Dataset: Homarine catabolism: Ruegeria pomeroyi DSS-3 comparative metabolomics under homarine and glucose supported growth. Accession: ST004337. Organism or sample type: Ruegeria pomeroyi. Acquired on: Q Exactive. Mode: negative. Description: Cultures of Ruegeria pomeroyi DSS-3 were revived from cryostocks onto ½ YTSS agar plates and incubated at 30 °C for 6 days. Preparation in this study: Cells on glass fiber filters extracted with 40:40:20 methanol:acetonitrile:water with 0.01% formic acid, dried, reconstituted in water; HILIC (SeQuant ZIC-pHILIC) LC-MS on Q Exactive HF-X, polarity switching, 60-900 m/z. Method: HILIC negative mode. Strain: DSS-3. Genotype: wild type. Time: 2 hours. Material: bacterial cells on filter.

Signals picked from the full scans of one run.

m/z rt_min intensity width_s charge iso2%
81.0446 17.22 4.4e5 20 - -
61.9871 17.24 8.4e5 33 - -
109.0395 17.25 7.7e5 8 - -
90.9701 17.27 4.5e5 6 - -
96.9588 17.32 1.6e6 3 - -
109.0395 17.35 6.4e5 9 - -
96.9589 17.35 4.9e5 10 - -
90.9701 17.48 4.6e5 6 - -
107.0353 17.54 6.7e5 7 1 -
96.9589 17.54 4.4e5 8 - -
109.0395 17.56 6.8e5 12 - -
90.9701 17.62 4.4e5 7 - -
96.9589 17.69 4.2e5 9 - -
90.9701 17.70 4.6e5 9 - -
81.0446 17.77 4.0e5 22 - -
61.9871 17.78 8.0e5 15 - -
109.0395 17.78 6.3e5 11 - -
107.0355 17.82 4.8e5 5 - -
90.9701 18.02 5.7e5 15 - -
96.9589 18.04 4.7e6 4 - -
61.9871 18.04 1.6e6 10 - -
80.9639 18.06 6.2e5 11 - -
109.0395 18.10 1.4e6 22 - -
83.0238 18.10 1.4e6 94 - -
132.0557 18.10 6.6e5 35 - -
81.0446 18.10 5.6e5 13 - -
92.0242 18.10 4.9e5 16 - -
80.9639 18.14 5.5e5 5 - -
61.9871 18.23 7.8e5 13 - -
81.0446 18.31 5.8e5 14 - -
107.0351 18.33 1.3e6 30 1 -
109.0395 18.33 1.2e6 6 - -
132.0557 18.33 8.2e5 68 - -
91.0289 18.33 6.2e5 53 - -
109.0395 18.47 1.2e6 28 - -
107.0354 18.51 7.0e5 5 - -
61.9871 18.55 7.6e5 9 - -
96.9589 18.55 4.2e5 10 - -
107.0354 18.63 5.1e5 7 - -
96.9589 18.65 3.7e5 27 - -
81.0445 18.70 5.2e5 7 - -
92.0242 18.70 4.3e5 76 - -
80.9639 18.86 4.5e5 21 - -
107.0351 18.95 1.3e6 69 - -
109.0395 18.95 1.2e6 15 - -
81.0446 18.95 5.7e5 41 - -
61.9871 18.96 7.0e5 26 - -
109.0395 19.19 1.0e6 21 - -
80.9639 19.32 4.7e5 36 - -
90.9701 19.45 5.0e5 18 - -
109.0395 19.53 1.0e6 8 - -
90.9701 19.64 5.6e5 10 - -
83.0238 19.68 1.3e6 91 - -
68.0130 19.69 5.4e5 39 - -
92.0242 19.69 3.7e5 47 - -
90.9701 19.71 5.3e5 16 - -
107.0353 19.81 6.0e5 9 - -
132.0557 19.86 7.5e5 33 - -
81.0446 19.92 5.1e5 53 - -
132.0556 19.99 7.3e5 18 - -
91.0289 19.99 5.9e5 40 - -
107.0354 20.04 6.7e5 7 - -
90.9701 20.04 5.1e5 9 - -
90.9701 20.13 5.6e5 4 - -
91.0289 20.15 5.7e5 11 1 -
132.0556 20.23 6.1e5 12 - -
90.9701 20.26 5.3e5 11 - -
61.9871 20.31 7.1e5 39 - -
80.9639 20.33 4.5e5 13 - -
61.9871 20.37 6.4e5 8 - -
136.0506 20.37 5.0e5 40 - -
90.9701 20.42 5.3e5 7 - -
90.9701 20.53 5.9e5 12 - -
112.9844 20.53 3.7e5 121 - -
81.0446 20.61 4.6e5 34 - -
61.9871 20.63 7.1e5 20 - -
183.1120 20.67 4.0e5 30 - -
90.9701 20.71 5.0e5 7 - -
91.0289 20.72 6.8e5 74 1 -
92.0242 20.72 4.1e5 50 - -
61.9870 20.83 6.6e5 9 - -
90.9701 20.85 5.5e5 9 - -
80.9639 20.94 4.9e5 9 - -
90.9701 21.02 6.4e5 9 - -
61.9871 21.04 1.0e6 9 - -
96.9589 21.04 4.6e5 117 - -
107.0351 21.07 1.4e6 66 - -
132.0556 21.07 8.0e5 41 - -
122.0348 21.10 4.4e5 90 - -
80.9639 21.13 5.1e5 48 - -
107.0353 21.15 7.7e5 7 - -
68.0129 21.17 6.6e5 61 - -
82.0286 21.17 4.5e5 130 - -
92.0242 21.17 4.5e5 14 - -
83.0238 21.18 1.4e6 39 - -
90.9701 21.25 6.4e5 19 - -
81.0446 21.26 4.6e5 28 - -
90.9701 21.39 6.3e5 5 - -
91.0289 21.50 6.1e5 13 - -
81.0445 21.50 4.2e5 9 - -
90.9701 21.60 5.8e5 5 - -
81.0445 21.60 4.7e5 26 - -
61.9870 21.68 6.8e5 14 - -
83.0238 21.70 1.3e6 17 1 -
91.0289 21.70 6.5e5 10 - -
92.0241 21.70 4.2e5 36 - -
90.9701 21.79 6.6e5 13 - -
80.9639 21.82 4.1e5 5 - -
91.0289 21.86 6.2e5 5 - -
80.9639 21.90 4.8e5 13 - -
132.0556 21.92 8.6e5 18 - -
82.0286 21.92 4.3e5 8 - -
61.9870 21.94 7.7e5 14 - -
90.9701 21.95 6.3e5 11 - -
68.0129 22.05 6.5e5 53 - -
82.0286 22.05 5.1e5 15 - -
61.9870 22.09 7.0e5 4 - -
81.0445 22.09 4.6e5 29 - -
112.9844 22.13 3.8e5 82 - -
94.9918 22.13 3.6e5 16 - -
68.0129 22.27 6.3e5 12 - -
132.0556 22.29 7.8e5 22 - -
61.9870 22.29 6.4e5 5 - -
90.9701 22.33 7.7e5 18 - -
132.0556 22.38 8.9e5 10 - -
107.0354 22.45 7.5e5 5 - -
80.9639 22.49 4.9e5 19 - -
81.0445 22.51 4.3e5 4 - -
172.9571 22.57 4.0e5 183 - -
80.9639 22.65 4.6e5 8 - -
90.9701 22.67 7.0e5 20 - -
68.0129 22.70 8.4e5 10 - -
81.0445 22.70 5.8e5 11 - -
107.0239 22.70 3.7e5 23 - -
91.0289 22.73 8.9e5 42 - -
132.0556 22.89 1.1e6 24 - -
86.0235 22.89 4.4e5 57 - -
131.0352 22.89 4.2e5 19 - -
82.0286 22.97 6.6e5 35 - -
95.0238 23.02 4.9e5 11 - -
132.0556 23.03 1.2e6 9 - -
91.0289 23.03 1.1e6 20 - -
137.0345 23.03 3.7e5 19 - -
136.0505 23.05 1.1e6 17 - -
80.9639 23.07 5.8e5 23 - -
66.0085 23.08 5.3e5 15 - -
118.0399 23.08 3.9e5 19 - -
134.0349 23.10 7.3e5 24 - -
132.0556 23.13 1.1e6 6 - -
82.0286 23.13 7.6e5 7 - -
98.0235 23.13 6.2e5 22 - -
81.0445 23.14 5.1e5 6 - -
90.9701 23.18 1.2e6 68 - -
107.0238 23.19 7.4e5 18 - -
95.0238 23.19 6.2e5 7 - -
91.0289 23.21 1.3e6 9 - -
122.0348 23.22 1.2e6 16 - -
132.0556 23.22 1.2e6 7 - -
94.9918 23.29 8.7e5 37 - -
81.0445 23.29 7.2e5 9 - -
108.0191 23.30 6.1e5 20 - -
98.0235 23.33 1.2e6 12 - -
134.0349 23.36 1.2e6 8 - -
136.0505 23.38 1.7e6 15 - -
107.0238 23.38 1.3e6 13 - -
125.0345 23.38 1.0e6 11 - -
86.0235 23.38 9.3e5 23 - -
66.0085 23.38 9.0e5 11 - -
121.0395 23.38 7.6e5 16 - -
111.0188 23.38 7.3e5 17 - -
81.0445 23.38 7.3e5 9 1 -
123.0552 23.38 5.3e5 26 - -
75.0075 23.40 6.6e5 34 - -
80.9639 23.44 6.2e5 21 - -
110.0352 23.48 6.7e5 6 - -
65.0132 23.49 1.4e6 24 - -
113.0344 23.49 6.5e5 16 - -
76.9867 23.49 5.6e5 15 - -
121.0395 23.51 9.4e5 7 - -
108.0195 23.51 8.3e5 5 - -
73.0157 23.51 5.1e5 18 - -
107.0351 23.52 2.1e6 66 - -
132.0556 23.52 1.5e6 25 - -
107.0238 23.52 1.4e6 5 - -
92.0241 23.52 1.3e6 35 - -
159.0667 23.52 4.2e5 113 - -
98.0235 23.54 1.6e6 12 - -
105.0446 23.54 7.8e5 36 - -
121.0395 23.60 8.9e5 6 - -
86.0235 23.62 1.4e6 14 - -
97.0395 23.62 9.2e5 27 - -
119.0239 23.62 7.8e5 23 - -
80.9639 23.62 7.1e5 14 - -
108.0191 23.64 9.7e5 13 - -
125.0345 23.65 1.2e6 14 - -
75.0075 23.68 8.8e5 17 - -
123.0188 23.68 5.3e5 27 - -
134.0349 23.70 1.5e6 18 - -
66.0085 23.72 1.3e6 11 - -
124.0505 23.72 7.5e5 38 1 -
